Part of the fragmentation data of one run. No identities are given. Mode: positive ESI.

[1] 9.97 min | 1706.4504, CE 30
304.2035(525)
575.5031(108)
714.0447(105)
851.7073(756)
852.7084(465)
877.7244(1000)
878.7296(945)
903.7393(109)
1295.0070(112)
1620.9675(100)

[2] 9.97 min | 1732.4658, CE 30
100.2893(49)
304.2181(203)
390.5160(48)
437.1352(51)
597.4839(73)
710.9780(65)
877.7258(1000)
878.7289(908)
903.7373(181)
904.7416(65)

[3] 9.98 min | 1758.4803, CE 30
304.2070(339)
621.4861(94)
623.4977(84)
710.9488(71)
711.0775(93)
877.7274(838)
878.7255(846)
903.7391(948)
904.7435(1000)
907.4805(68)

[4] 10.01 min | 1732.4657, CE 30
304.1918(100)
304.2299(92)
575.4995(60)
851.7115(86)
852.7140(95)
877.7236(1000)
878.7256(930)
903.7332(228)
904.7433(335)
1201.4990(47)

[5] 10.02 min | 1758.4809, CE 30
81.0700(74)
304.2202(229)
597.4773(73)
621.4855(64)
623.4994(151)
714.0547(70)
877.7253(729)
878.7281(760)
903.7411(1000)
904.7437(974)

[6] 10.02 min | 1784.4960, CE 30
81.0697(50)
304.1919(87)
304.2315(71)
429.4903(45)
601.5213(48)
623.5022(76)
710.9735(62)
903.7399(958)
904.7438(1000)
1538.6434(55)

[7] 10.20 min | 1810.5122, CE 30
304.1853(474)
304.2286(414)
877.7197(664)
878.7141(467)
903.7322(596)
904.7335(688)
929.7621(1000)
930.7677(880)
955.7696(771)
956.7768(856)

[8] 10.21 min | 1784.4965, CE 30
193.7617(102)
304.1924(181)
304.2303(163)
710.9796(103)
877.7244(597)
878.7183(358)
903.7436(603)
904.7404(614)
929.7531(846)
930.7613(1000)

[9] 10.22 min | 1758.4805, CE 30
304.2173(367)
496.9554(61)
621.4823(92)
643.6141(66)
714.0851(96)
877.7267(894)
878.7245(841)
903.7440(933)
904.7483(1000)
1754.7216(68)

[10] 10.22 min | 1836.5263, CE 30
304.1950(210)
551.6927(117)
673.5113(125)
710.9952(165)
903.7420(650)
904.7345(504)
929.7583(975)
930.7610(867)
955.7731(882)
956.7699(1000)

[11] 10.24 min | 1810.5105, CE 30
95.0854(73)
304.2030(280)
877.7309(194)
878.7234(256)
903.7378(949)
904.7437(999)
929.7524(915)
930.7594(1000)
955.7689(249)
956.7665(276)

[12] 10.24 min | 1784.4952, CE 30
304.2048(147)
621.4822(47)
877.7205(264)
878.7326(265)
903.7409(947)
904.5531(51)
904.7430(1000)
929.7597(331)
930.7601(562)

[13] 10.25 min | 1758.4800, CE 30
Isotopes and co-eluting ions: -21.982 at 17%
214.3359(53)
304.2003(316)
304.2419(88)
599.5024(68)
621.4814(188)
877.7220(911)
878.7289(787)
883.4990(55)
903.7405(1000)
904.7422(962)

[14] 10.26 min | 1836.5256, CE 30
304.1968(397)
903.7316(469)
904.7388(406)
929.7559(1000)
930.7650(970)
955.7679(700)
956.7742(601)
981.7865(131)
1078.8363(105)
1825.5870(105)

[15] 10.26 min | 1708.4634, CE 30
82.5893(87)
304.2190(543)
315.5183(99)
425.0734(86)
647.5018(93)
713.8710(101)
903.7410(776)
904.7434(1000)
929.7515(409)
930.7588(551)

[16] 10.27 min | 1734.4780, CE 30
304.2082(397)
713.8157(93)
827.7083(104)
854.7154(92)
903.7425(249)
904.7407(128)
929.7537(976)
930.7600(1000)
955.7742(119)
956.7680(80)

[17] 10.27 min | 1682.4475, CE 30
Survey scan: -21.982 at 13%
160.7239(175)
217.5923(147)
304.1993(790)
877.7167(329)
878.7161(578)
903.7347(1000)
904.7437(967)

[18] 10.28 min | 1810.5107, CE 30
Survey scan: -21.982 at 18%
146.2291(81)
304.2186(473)
369.2296(86)
498.6518(90)
903.7415(919)
904.7454(671)
929.7532(916)
930.7551(1000)
956.7601(101)
1567.5199(83)

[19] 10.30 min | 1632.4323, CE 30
74.1640(176)
83.8059(180)
119.8119(179)
196.7128(205)
304.1933(569)
507.5833(212)
710.9567(300)
827.7047(1000)
828.7075(873)

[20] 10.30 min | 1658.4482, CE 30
94.4161(165)
304.2039(979)
359.1022(179)
636.8424(191)
827.7130(224)
828.7112(667)
853.7181(1000)
854.7228(761)
922.9635(188)
934.8227(167)

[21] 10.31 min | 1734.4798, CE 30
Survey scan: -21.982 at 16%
304.2162(205)
713.9902(66)
827.7038(153)
828.7070(122)
853.7233(65)
854.7201(51)
903.7371(284)
904.7478(250)
929.7585(987)
930.7600(1000)

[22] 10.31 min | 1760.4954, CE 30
180.6366(62)
304.1996(186)
710.9574(72)
853.7259(225)
854.7248(253)
929.7545(808)
930.7610(1000)
955.7657(303)
956.7654(263)
1225.8311(63)

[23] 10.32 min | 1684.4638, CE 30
304.1978(165)
571.4752(49)
575.4966(60)
597.4837(43)
713.8979(55)
827.7148(56)
853.7244(984)
854.7298(1000)
879.7383(248)
880.7359(238)

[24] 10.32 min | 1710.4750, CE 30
97.7456(40)
304.2010(156)
575.4993(48)
597.4917(43)
710.9504(54)
853.7269(744)
879.7394(1000)
905.7532(63)
931.7776(43)
1319.6294(44)

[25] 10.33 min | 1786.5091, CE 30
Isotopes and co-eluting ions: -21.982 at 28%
304.2259(403)
437.2116(94)
710.8857(135)
879.7335(406)
880.7354(373)
929.7656(932)
930.7620(1000)
955.7612(418)
956.7720(594)
981.7755(159)

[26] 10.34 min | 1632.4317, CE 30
87.6980(203)
151.7688(237)
304.2223(1000)
713.8362(321)
827.7166(251)
828.7073(283)
1426.0114(211)
1426.4375(228)

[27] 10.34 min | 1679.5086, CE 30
213.3629(157)
304.2114(1000)
549.4813(147)
550.4901(161)
551.5055(223)
570.9777(148)
575.5023(968)
576.5045(283)
577.5167(161)
713.8211(170)

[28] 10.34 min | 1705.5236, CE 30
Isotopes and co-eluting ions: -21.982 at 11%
247.1303(168)
304.2135(756)
551.4993(161)
575.5018(1000)
576.5068(310)
577.5184(224)
601.5186(248)
602.5166(283)
710.9293(237)
1498.3818(158)

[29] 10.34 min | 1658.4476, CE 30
83.0857(71)
148.6044(68)
201.6351(70)
304.2153(382)
713.8362(122)
827.7072(612)
828.7187(441)
853.7244(910)
854.7277(1000)
1366.4286(73)

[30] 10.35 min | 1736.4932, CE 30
81.0698(61)
95.0856(65)
304.2001(56)
597.4879(68)
853.7266(157)
854.7270(129)
879.7407(980)
880.7441(1000)
905.7579(234)
906.7560(248)

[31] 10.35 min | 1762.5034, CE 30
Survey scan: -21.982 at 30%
81.0698(55)
95.0853(46)
304.2172(168)
601.5132(52)
623.5043(49)
879.7408(772)
905.7573(1000)
929.7518(101)
930.7588(303)
931.7510(145)

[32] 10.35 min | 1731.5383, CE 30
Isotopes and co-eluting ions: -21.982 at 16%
81.0697(296)
83.0854(323)
95.0854(920)
304.2079(785)
575.5001(933)
576.5026(595)
577.5146(1000)
578.5167(287)
601.5186(706)
602.5202(353)

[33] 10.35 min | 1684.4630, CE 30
81.0697(65)
304.2008(92)
575.5029(65)
597.4839(83)
827.7096(64)
828.7034(75)
853.7252(1000)
854.7278(931)
879.7425(221)
880.7415(265)

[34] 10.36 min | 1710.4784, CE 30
81.0700(68)
95.0855(90)
575.5007(76)
597.4853(109)
599.5006(58)
853.7252(725)
854.7277(662)
879.7400(1000)
880.7437(900)
905.7503(52)

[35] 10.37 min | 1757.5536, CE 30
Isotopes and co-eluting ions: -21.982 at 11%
81.0698(391)
95.0855(446)
304.2271(379)
575.5037(375)
577.5167(200)
578.5174(134)
601.5175(1000)
602.5205(461)
603.5320(193)
710.8994(140)

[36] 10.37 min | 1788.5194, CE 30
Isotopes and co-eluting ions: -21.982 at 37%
304.1903(109)
304.2335(75)
623.5084(93)
879.7322(40)
880.7424(46)
905.7563(1000)
930.7594(55)
931.7654(101)

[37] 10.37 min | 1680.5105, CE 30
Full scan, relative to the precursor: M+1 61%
160.0282(130)
297.8876(138)
304.2030(666)
407.2114(139)
512.3234(150)
531.9312(156)
551.5010(182)
553.2880(129)
575.5034(1000)
576.5065(256)

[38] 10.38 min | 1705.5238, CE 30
95.0856(415)
109.1014(196)
304.2116(562)
551.5002(366)
575.5055(1000)
576.5058(510)
577.5183(590)
578.5219(165)
601.5162(208)
602.5239(163)

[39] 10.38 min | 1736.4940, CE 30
81.0700(70)
95.0854(80)
597.4843(83)
623.5003(78)
853.7263(225)
854.7296(244)
879.7408(1000)
880.7438(988)
905.7572(337)
906.7596(378)

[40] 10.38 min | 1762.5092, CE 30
81.0699(157)
95.0856(131)
304.2007(89)
601.5180(96)
623.4994(167)
624.5047(92)
879.7406(814)
880.7431(851)
905.7567(909)
906.7597(1000)

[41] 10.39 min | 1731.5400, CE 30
81.0701(375)
83.0857(242)
95.0856(332)
575.5018(946)
576.5111(558)
577.5187(718)
578.5213(361)
601.5179(1000)
602.5192(612)
603.5317(278)

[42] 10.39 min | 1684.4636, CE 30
304.2133(169)
597.4865(99)
827.7203(53)
853.7245(1000)
854.7288(910)
879.7350(164)
880.7509(183)

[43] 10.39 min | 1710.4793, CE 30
81.0703(59)
304.2069(74)
575.5040(54)
597.4849(86)
853.7247(735)
854.7271(705)
879.7405(955)
880.7437(1000)
905.7521(51)
906.7551(47)

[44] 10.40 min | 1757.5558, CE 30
81.0697(335)
95.0855(157)
304.2018(349)
575.4980(498)
577.5164(353)
578.5257(138)
601.5185(1000)
602.5215(691)
603.5372(643)
604.5312(168)

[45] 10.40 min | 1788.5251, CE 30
81.0698(61)
601.5182(72)
623.5043(100)
625.5139(54)
879.7368(91)
880.7388(83)
905.7567(866)
906.7601(1000)
931.7682(125)
932.7725(142)

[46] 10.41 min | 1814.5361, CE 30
304.2162(345)
651.5367(85)
880.7361(102)
905.7550(753)
930.7659(105)
931.7698(1000)
956.7675(171)
957.7681(152)
1418.4636(91)
1570.5295(89)

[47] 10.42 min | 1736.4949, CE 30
304.2199(103)
575.5001(42)
597.4832(40)
853.7277(212)
854.7304(162)
879.7418(1000)
880.7433(936)
905.7596(320)
906.7631(357)

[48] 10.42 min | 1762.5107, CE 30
81.0700(67)
95.0856(64)
304.2259(81)
623.4977(107)
624.5051(75)
879.7408(796)
880.7441(716)
905.7557(1000)
906.7597(975)

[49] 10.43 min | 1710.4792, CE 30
233.0399(126)
304.1942(417)
304.2352(252)
853.7213(685)
854.7227(620)
879.7414(945)
880.7439(1000)
906.7585(197)
1433.1108(124)
1503.1946(149)

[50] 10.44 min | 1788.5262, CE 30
95.0854(79)
304.1957(74)
623.4996(74)
879.7348(107)
880.7278(93)
905.7568(935)
906.7595(1000)
931.7744(176)
932.7755(160)

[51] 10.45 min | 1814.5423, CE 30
194.6396(48)
199.3511(48)
222.2391(55)
304.2193(111)
323.9317(53)
905.7588(814)
906.7606(738)
931.7715(924)
932.7745(1000)
1024.7385(50)

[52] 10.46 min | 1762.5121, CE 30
252.1686(42)
304.1955(174)
371.8900(43)
623.5000(50)
713.8998(50)
879.7419(661)
880.7415(516)
905.7531(763)
906.7569(1000)
932.7723(63)

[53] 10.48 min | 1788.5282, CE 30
100.7469(48)
304.1948(180)
713.9110(66)
879.7337(253)
880.7376(213)
905.7582(933)
906.5709(55)
906.7581(1000)
931.7605(322)
932.7726(303)

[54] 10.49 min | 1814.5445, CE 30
92.1869(78)
175.4482(76)
468.7206(75)
482.8635(89)
649.5108(78)
758.9670(77)
905.7564(786)
906.7617(651)
931.7710(1000)
932.7734(866)

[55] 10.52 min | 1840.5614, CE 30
203.8630(66)
304.1948(229)
304.2371(98)
652.7634(66)
905.7569(126)
931.7678(1000)
932.7785(901)
957.7816(243)
958.7886(225)
1739.6041(75)

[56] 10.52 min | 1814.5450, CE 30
71.0857(52)
95.0857(146)
110.4327(49)
304.2169(195)
649.5140(153)
650.5138(49)
905.7578(910)
906.7587(834)
931.7737(1000)
932.7742(892)

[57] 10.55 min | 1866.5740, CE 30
95.0852(53)
215.2050(47)
304.2020(240)
675.5270(133)
713.9457(46)
931.7717(846)
932.7744(924)
957.7873(802)
958.7913(1000)
983.7859(46)

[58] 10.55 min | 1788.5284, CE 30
304.1927(145)
304.2301(139)
627.5338(90)
879.7386(238)
880.7405(304)
905.7526(910)
906.7603(1000)
906.9451(127)
931.7784(472)
932.7702(582)

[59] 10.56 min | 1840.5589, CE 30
95.0854(41)
304.2172(92)
675.5285(57)
905.7557(246)
906.7540(209)
931.7720(1000)
932.7772(924)
957.7907(291)
958.7853(307)

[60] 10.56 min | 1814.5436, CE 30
304.2233(227)
627.5310(63)
649.5173(208)
675.5253(66)
880.7315(64)
905.7581(768)
906.7630(833)
931.7695(875)
932.7749(1000)
958.7935(175)

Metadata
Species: Homo sapiens
Acquired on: Thermo Q Exactive HF hybrid Orbitrap
Time: 12 days
Mass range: highmz
Genotype: wild type
Method: reversed phase C18, positive mode
Material: iPSC-derived cardiomyocytes
Treatment: fatty acid supplementation
Project: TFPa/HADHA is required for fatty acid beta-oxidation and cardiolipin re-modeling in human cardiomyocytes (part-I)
